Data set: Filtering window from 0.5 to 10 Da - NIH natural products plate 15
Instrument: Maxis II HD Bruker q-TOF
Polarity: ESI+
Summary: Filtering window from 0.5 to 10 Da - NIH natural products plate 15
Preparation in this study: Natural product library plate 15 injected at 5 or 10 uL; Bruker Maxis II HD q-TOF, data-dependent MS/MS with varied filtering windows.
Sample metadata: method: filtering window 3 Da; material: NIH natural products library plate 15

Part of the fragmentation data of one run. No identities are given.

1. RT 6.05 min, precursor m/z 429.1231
mass/charge  Int.
407.194  249
397.204  296
386.098  269
351.120  999
350.128  269
326.102  280
312.028  257
290.974  490
284.073  269
277.067  257
266.123  261
249.087  276
200.090  249
174.066  249
161.081  288
147.118  261
98.030  245
83.047  276

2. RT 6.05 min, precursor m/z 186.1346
mass/charge  Int.
186.132  159
181.125  80
164.115  134
163.941  35
163.116  999
146.105  78
145.104  621
135.085  33
128.096  35
127.094  358
107.051  30
103.053  38
99.061  41
97.047  32
89.045  49
79.021  113
75.026  35
61.011  70

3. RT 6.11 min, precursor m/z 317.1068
mass/charge  Int.
299.078  41
298.072  54
245.044  40
240.988  58
234.047  115
233.044  505
232.034  114
231.058  58
231.029  631
218.022  37
194.043  61
180.984  140
162.974  215
156.040  100
155.034  999
134.059  126
106.036  54
105.034  581

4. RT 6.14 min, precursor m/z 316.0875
mass/charge  Int.
298.075  85
273.076  40
270.073  34
245.080  42
242.080  51
233.046  47
231.033  35
227.069  76
199.077  49
194.050  40
171.079  25
164.073  31
156.040  65
155.035  999
149.060  44
147.044  33
134.061  137
105.034  549

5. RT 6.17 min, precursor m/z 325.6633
mass/charge  Int.
308.093  98
285.280  540
281.119  293
271.163  92
264.943  125
249.152  169
248.932  183
246.931  999
245.144  94
219.062  246
186.926  486
179.071  154
168.915  166
162.975  455
145.131  108
137.026  107
123.043  741
111.046  111

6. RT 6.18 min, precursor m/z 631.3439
mass/charge  Int.
600.213  595
541.727  659
403.172  574
331.147  542
322.091  648
319.182  691
315.065  595
311.052  691
173.008  616
167.067  627
149.065  808
147.041  659
142.051  553
130.052  734
115.089  595
98.032  531
86.096  999
71.051  755

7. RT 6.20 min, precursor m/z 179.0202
mass/charge  Int.
177.068  20
163.043  38
134.957  23
119.050  105
102.002  31
101.004  999
91.054  40

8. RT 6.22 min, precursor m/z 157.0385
mass/charge  Int.
146.007  151
137.002  37
125.006  41
117.003  36
116.004  137
106.997  41
81.020  23
80.027  42
79.021  999

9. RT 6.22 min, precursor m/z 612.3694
mass/charge  Int.
612.361  999
594.336  42
584.364  44
500.280  143
499.273  666
471.282  222
386.190  62
358.197  184
324.226  91
322.112  33
289.141  168
212.093  53
204.081  37
199.144  68
184.099  60
157.098  110
114.054  195
86.097  90

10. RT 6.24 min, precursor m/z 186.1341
mass/charge  Int.
186.131  188
181.123  124
166.993  27
164.120  151
163.115  999
146.109  86
145.104  656
128.097  51
127.093  508
121.067  22
107.051  26
99.063  59
93.037  41
89.043  57
79.020  61
77.008  38
75.026  88
61.012  40

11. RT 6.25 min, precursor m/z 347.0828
mass/charge  Int.
333.056  166
332.052  999
331.045  327
317.030  158
315.050  98
314.043  439
297.039  189
289.035  122

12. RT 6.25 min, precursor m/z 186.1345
mass/charge  Int.
186.132  112
181.126  142
164.117  107
163.941  26
163.115  999
146.104  82
145.104  760
135.088  26
128.096  64
127.094  419
114.955  26
107.051  45
103.058  29
99.062  93
89.043  103
79.020  31
75.026  135
61.010  109

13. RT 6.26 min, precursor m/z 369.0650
mass/charge  Int.
369.060  999
347.091  115
309.038  76
292.120  51
292.094  94
291.230  65
291.083  123
290.984  76
290.149  50
248.984  55
245.079  58
211.108  52
174.066  68
152.952  53
152.053  61
132.963  51
109.069  51
85.063  58

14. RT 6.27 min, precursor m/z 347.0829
mass/charge  Int.
333.056  167
332.053  999
331.044  355
317.030  153
315.047  68
314.042  366
297.039  153
289.034  92
286.049  44
155.035  82
105.033  48

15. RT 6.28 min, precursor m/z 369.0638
mass/charge  Int.
329.035  229
307.125  339
292.165  283
292.116  594
291.155  999
287.194  627
279.106  189
269.217  245
248.967  303
227.073  902
197.081  183
177.055  874
175.150  206
174.053  252
152.947  237
145.104  204
86.096  166
84.960  199

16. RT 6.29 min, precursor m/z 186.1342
mass/charge  Int.
186.132  149
181.125  73
164.118  127
163.115  999
146.111  39
145.104  632
143.090  32
128.095  54
127.094  355
121.068  32
107.054  37
99.063  46
93.038  39
89.041  46
83.085  30
79.020  32
75.026  75
61.011  71

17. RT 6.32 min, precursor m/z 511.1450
mass/charge  Int.
286.079  26
285.073  134
268.066  130
267.063  999

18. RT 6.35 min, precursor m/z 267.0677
mass/charge  Int.
267.066  482
250.142  486
250.116  401
249.120  999
243.098  539
231.133  441
208.131  495
197.087  366
191.056  722
191.020  718
189.092  495
179.125  388
179.103  406
175.106  375
174.995  629
145.023  423
119.088  357
94.073  339

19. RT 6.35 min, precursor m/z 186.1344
mass/charge  Int.
186.132  129
182.128  37
181.127  99
164.119  116
163.115  999
146.107  64
145.104  593
135.082  32
128.096  60
127.094  416
121.067  25
107.053  39
103.056  34
99.064  56
89.042  62
79.021  70
75.026  76
61.013  67

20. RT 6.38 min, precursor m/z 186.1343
mass/charge  Int.
181.126  114
169.085  22
164.118  130
163.116  999
146.106  53
145.104  753
135.084  25
128.096  51
127.094  493
121.070  29
115.062  25
107.051  45
99.062  96
89.042  74
83.085  25
79.022  59
75.026  96
61.011  70

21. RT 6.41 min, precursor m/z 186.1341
mass/charge  Int.
186.131  171
181.126  117
164.116  104
163.115  999
146.105  76
145.105  627
135.083  23
128.097  48
127.094  317
121.069  23
114.958  23
107.054  53
99.063  70
93.037  63
89.042  66
79.022  50
75.027  74
61.013  56

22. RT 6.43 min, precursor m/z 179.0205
mass/charge  Int.
163.040  30
134.957  21
119.050  108
102.008  39
101.003  999

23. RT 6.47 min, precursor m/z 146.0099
mass/charge  Int.
146.006  192
134.918  208
128.092  88
128.000  103
125.011  245
123.993  667
122.019  495
121.966  182
117.072  140
116.004  999
114.985  102
110.091  88
107.001  117
104.007  187
95.017  78
89.069  78
79.020  155
75.026  77

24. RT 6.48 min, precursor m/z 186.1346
mass/charge  Int.
186.132  170
181.125  128
164.116  120
163.115  999
147.103  32
146.105  70
145.104  629
128.095  33
127.094  423
107.054  30
99.064  66
95.016  32
89.041  26
79.021  58
75.027  94
61.012  39

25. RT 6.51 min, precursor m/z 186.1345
mass/charge  Int.
186.131  146
181.126  94
165.114  31
164.116  81
163.115  999
146.106  77
145.105  602
135.082  22
128.098  34
127.093  351
107.054  35
99.063  78
93.037  35
89.041  56
79.021  52
77.005  28
75.026  140
61.010  34

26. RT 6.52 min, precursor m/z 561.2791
mass/charge  Int.
416.214  242
415.211  975
398.203  207
397.259  38
397.200  999
380.194  50
379.189  310
362.178  31
361.179  110
351.197  79
333.187  29
258.160  55
257.153  295
175.113  28
147.116  30
147.064  26
129.055  72
85.028  71

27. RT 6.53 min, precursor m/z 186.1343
mass/charge  Int.
181.126  82
164.119  121
163.939  25
163.115  999
161.097  29
146.107  91
145.104  847
128.096  47
127.093  525
107.052  66
103.058  24
99.062  91
95.017  25
93.036  56
89.041  32
79.022  77
75.026  130
61.012  119

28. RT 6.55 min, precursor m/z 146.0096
mass/charge  Int.
146.009  135
137.001  128
134.923  283
133.961  145
131.961  142
125.013  274
123.991  999
123.968  123
122.992  143
122.016  149
117.965  83
117.075  109
117.005  249
116.004  213
114.986  109
107.001  149
104.008  300
99.064  234

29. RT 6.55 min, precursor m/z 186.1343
mass/charge  Int.
186.130  164
181.125  59
165.116  22
164.117  142
163.115  999
146.105  79
145.105  618
128.095  40
127.094  363
117.071  23
103.058  25
99.064  44
89.043  40
79.021  66
75.027  76
61.011  59

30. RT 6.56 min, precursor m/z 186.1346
mass/charge  Int.
182.129  20
181.951  22
181.126  100
165.115  27
164.117  115
163.115  999
146.106  97
145.104  750
128.095  37
127.094  484
103.056  29
101.042  25
99.064  49
93.037  36
89.042  44
79.022  55
75.027  63
61.011  40

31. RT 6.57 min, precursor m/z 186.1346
mass/charge  Int.
186.131  182
182.132  26
181.125  111
165.115  35
164.117  136
163.115  999
146.106  100
145.105  691
128.095  54
127.094  416
121.069  30
107.053  32
99.063  64
93.035  54
89.043  75
79.021  66
75.027  113
61.011  88

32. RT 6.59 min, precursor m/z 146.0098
mass/charge  Int.
140.018  81
136.999  107
134.919  91
130.010  134
127.038  107
125.011  401
123.992  999
122.017  207
121.968  150
119.025  82
117.068  88
116.005  813
114.986  283
104.050  88
100.935  73
81.036  82
75.026  125
61.009  98

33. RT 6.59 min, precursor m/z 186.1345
mass/charge  Int.
186.132  120
181.126  90
164.117  138
163.115  999
147.101  23
146.105  64
145.104  604
128.097  52
127.094  425
121.069  28
107.051  28
103.058  26
99.063  44
93.037  30
89.042  52
79.021  37
75.027  59
61.012  110

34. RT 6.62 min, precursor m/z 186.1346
mass/charge  Int.
181.126  79
164.117  165
163.115  999
161.098  38
146.106  60
145.104  627
128.094  35
127.094  423
121.067  24
114.957  26
103.058  25
99.061  36
93.037  27
89.042  77
79.023  67
77.006  27
75.026  68
61.013  94

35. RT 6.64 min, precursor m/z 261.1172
mass/charge  Int.
244.105  36
243.102  240
201.054  24
190.058  113
189.055  999
187.039  28
177.055  23
131.049  46

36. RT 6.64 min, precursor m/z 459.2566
mass/charge  Int.
280.174  149
279.171  999
233.164  120
182.089  43
181.086  492
164.079  45
163.076  455
140.080  27
139.076  300
135.080  36
132.102  74
126.063  40
125.060  579
121.084  69
121.066  36
120.081  945
93.070  42
86.097  31

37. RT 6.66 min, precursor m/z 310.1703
mass/charge  Int.
279.121  43
262.117  176
261.113  999
244.104  50
243.101  414
190.059  94
189.056  758
177.055  21
170.957  24
152.944  29

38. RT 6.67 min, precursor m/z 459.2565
mass/charge  Int.
301.069  34
280.173  131
279.170  999
233.164  121
182.091  30
181.086  560
164.079  26
163.075  459
140.079  39
139.075  331
132.102  98
125.060  526
121.085  62
120.081  950
111.080  23
86.095  40

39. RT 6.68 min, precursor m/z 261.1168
mass/charge  Int.
243.102  200
237.954  22
230.052  53
223.075  27
201.089  24
201.055  47
196.962  20
190.059  75
189.054  999
187.042  20
131.048  43
101.000  33
79.023  33

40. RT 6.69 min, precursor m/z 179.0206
mass/charge  Int.
163.040  23
119.048  104
102.007  26
101.003  999

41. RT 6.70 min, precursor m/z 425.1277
mass/charge  Int.
310.072  152
309.073  999
225.018  195
223.097  276
223.092  234
223.060  67
201.112  97

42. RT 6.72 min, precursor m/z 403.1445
mass/charge  Int.
370.133  125
287.093  333
283.019  77
270.087  148
269.079  999
265.003  69
247.035  82
241.086  251
218.055  127
204.043  119
203.037  445
202.019  113
201.019  255
177.057  86
171.078  79
165.092  117
147.083  92
99.044  115

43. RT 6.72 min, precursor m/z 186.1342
mass/charge  Int.
186.132  145
181.127  166
164.118  174
163.115  999
146.104  73
145.104  646
128.092  59
127.094  456
121.069  32
107.050  41
103.058  30
99.063  74
93.036  62
89.041  67
79.022  69
77.005  26
75.026  102
61.010  27

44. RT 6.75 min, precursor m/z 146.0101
mass/charge  Int.
146.008  123
140.954  91
136.981  66
134.918  102
125.011  200
123.991  999
123.964  111
122.996  63
122.019  317
121.966  123
118.061  94
117.073  137
116.005  426
114.987  133
104.010  135
95.011  101
87.026  63
79.024  111

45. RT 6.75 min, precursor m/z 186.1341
mass/charge  Int.
181.126  111
167.019  35
164.119  122
163.115  999
145.930  45
145.104  688
128.947  30
128.095  43
127.093  337
121.070  29
107.053  46
105.937  34
99.066  31
93.034  30
79.023  64
77.008  41
75.025  52
61.011  86

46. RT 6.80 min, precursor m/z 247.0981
mass/charge  Int.
237.050  85
195.052  59
188.923  205
187.923  54
186.970  50
186.927  505
183.055  60
170.912  104
169.917  99
168.918  999
167.031  55
162.977  56
152.948  106
137.103  51
134.980  115
124.092  94
90.976  163
90.906  55

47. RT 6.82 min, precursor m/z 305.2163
mass/charge  Int.
288.205  226
287.201  999
270.196  97
269.190  345
251.178  51
241.193  74
241.157  33
171.117  40
159.117  142
149.096  123
147.115  33
137.096  107
133.102  34
123.081  90
121.102  34
117.069  34
111.080  601
97.065  35

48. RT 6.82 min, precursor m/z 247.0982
mass/charge  Int.
236.018  51
230.953  87
204.929  67
188.926  125
187.028  66
187.002  57
186.926  999
181.086  59
170.913  79
169.918  84
168.918  744
164.988  51
162.047  51
160.189  51
124.088  159
109.103  77
95.005  59
90.976  82

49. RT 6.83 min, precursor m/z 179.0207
mass/charge  Int.
163.040  36
162.973  28
119.050  115
119.019  23
103.000  32
102.006  41
101.003  999
91.056  25

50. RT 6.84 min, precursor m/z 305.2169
mass/charge  Int.
288.204  185
287.201  999
270.193  66
269.190  290
251.180  61
241.196  76
241.157  28
229.158  34
177.128  32
171.116  26
159.118  85
149.096  123
147.117  30
137.096  87
123.081  103
112.083  41
111.081  537
97.065  35

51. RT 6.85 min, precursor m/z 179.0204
mass/charge  Int.
163.039  25
148.010  31
119.050  111
103.002  35
101.003  999
91.055  34

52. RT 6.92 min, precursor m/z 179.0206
mass/charge  Int.
119.049  110
102.007  51
101.003  999

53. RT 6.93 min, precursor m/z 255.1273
mass/charge  Int.
224.102  34
223.097  276
195.101  32
182.090  116
181.087  999

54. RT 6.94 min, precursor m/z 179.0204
mass/charge  Int.
163.039  30
120.052  21
119.050  106
102.006  24
101.003  999
91.056  33

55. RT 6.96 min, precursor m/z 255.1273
mass/charge  Int.
255.124  52
226.083  22
224.100  52
223.097  258
196.958  63
182.094  102
181.087  999
179.107  35
178.946  30

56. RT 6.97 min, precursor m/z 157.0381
mass/charge  Int.
147.004  31
146.008  126
137.001  42
125.013  69
116.004  125
106.994  56
102.092  35
80.025  63
79.021  999

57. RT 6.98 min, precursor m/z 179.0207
mass/charge  Int.
163.041  28
162.975  24
119.048  70
102.998  20
102.008  33
101.003  999
91.053  21

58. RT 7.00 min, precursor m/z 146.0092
mass/charge  Int.
146.008  144
138.999  73
137.000  109
134.920  135
127.064  62
125.014  341
123.992  999
123.965  90
122.020  162
121.966  76
117.063  94
117.002  71
116.027  61
116.005  613
105.981  74
104.010  128
91.056  105
62.019  130

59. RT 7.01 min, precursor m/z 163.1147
mass/charge  Int.
163.112  999
151.057  13
139.982  15
137.057  20
136.085  64
135.081  625
134.978  16
108.051  24
107.049  573
95.051  15
84.959  40

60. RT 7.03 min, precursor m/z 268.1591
mass/charge  Int.
268.155  21
237.133  165
236.128  682
209.138  213
208.133  999
204.102  106
177.112  73
176.107  380
148.076  39
101.060  247

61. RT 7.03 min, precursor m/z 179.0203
mass/charge  Int.
163.039  41
162.975  24
135.115  26
119.050  117
119.014  20
107.086  25
101.003  999
91.052  29
79.024  21

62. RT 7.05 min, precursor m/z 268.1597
mass/charge  Int.
240.158  24
237.132  149
236.128  878
209.138  198
208.134  999
204.102  119
177.111  44
176.107  364
148.075  34
101.060  236

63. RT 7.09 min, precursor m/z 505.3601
mass/charge  Int.
488.345  235
487.339  999
470.337  242
469.331  468
451.318  304
413.266  200
395.258  214
343.221  171
327.231  681
309.219  415
297.221  340
191.143  241
177.129  181
173.131  488
171.119  284
125.095  198
113.095  440
97.063  182

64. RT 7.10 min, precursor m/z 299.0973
mass/charge  Int.
299.093  999
285.071  25
284.069  140
267.061  18
266.058  103
239.066  6
238.063  41

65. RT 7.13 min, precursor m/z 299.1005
mass/charge  Int.
285.072  136
284.070  999
267.062  95
266.059  507
239.067  27
238.064  174

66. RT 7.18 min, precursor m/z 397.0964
mass/charge  Int.
387.913  37
374.058  59
373.053  658
356.945  39
356.046  131
355.042  999
328.087  67
321.071  641
306.080  44
306.049  41
259.010  49
197.087  41
183.854  36
168.966  42
147.007  39
127.075  38
94.073  45
78.943  40

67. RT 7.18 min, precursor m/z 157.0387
mass/charge  Int.
146.006  89
137.001  21
125.011  65
116.974  40
116.006  169
106.998  59
80.026  33
79.021  999

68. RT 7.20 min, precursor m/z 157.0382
mass/charge  Int.
146.006  127
125.012  81
116.967  27
116.005  194
106.997  27
79.022  999

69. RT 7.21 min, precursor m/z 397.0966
mass/charge  Int.
397.098  999
355.038  363
347.099  103
321.079  774
319.135  412
316.994  125
312.047  152
299.157  139
259.008  150
257.023  140
209.039  112
207.138  98
176.990  223
163.065  98
146.037  98
119.086  123
107.124  103
86.098  113

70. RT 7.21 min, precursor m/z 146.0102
mass/charge  Int.
133.963  99
131.958  93
127.002  161
125.008  684
124.985  92
123.992  999
123.964  115
122.018  558
121.969  106
118.007  146
117.006  78
116.005  631
114.984  108
107.003  91
104.009  302
103.956  109
91.894  74
91.036  76

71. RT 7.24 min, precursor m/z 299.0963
mass/charge  Int.
299.092  999
285.072  23
284.069  152
281.085  5
267.058  15
266.057  106
257.247  11
238.066  33
229.044  7
180.989  6
162.974  7
123.043  5

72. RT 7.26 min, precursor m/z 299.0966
mass/charge  Int.
285.069  203
284.068  999
267.061  202
266.100  95
266.058  602
257.250  97
239.239  55
238.063  265
221.113  67
177.088  55
163.031  81
162.974  155
123.044  98

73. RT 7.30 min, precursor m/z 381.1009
mass/charge  Int.
366.071  718
351.051  401
327.040  425
321.070  604
320.052  843
303.109  389
285.077  419
283.092  449
259.023  419
245.119  485
243.053  431
199.138  395
167.070  377
165.050  999
131.088  383
129.088  383
115.034  389
95.086  491

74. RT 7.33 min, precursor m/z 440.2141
mass/charge  Int.
369.151  172
368.149  999
313.088  21
312.087  172
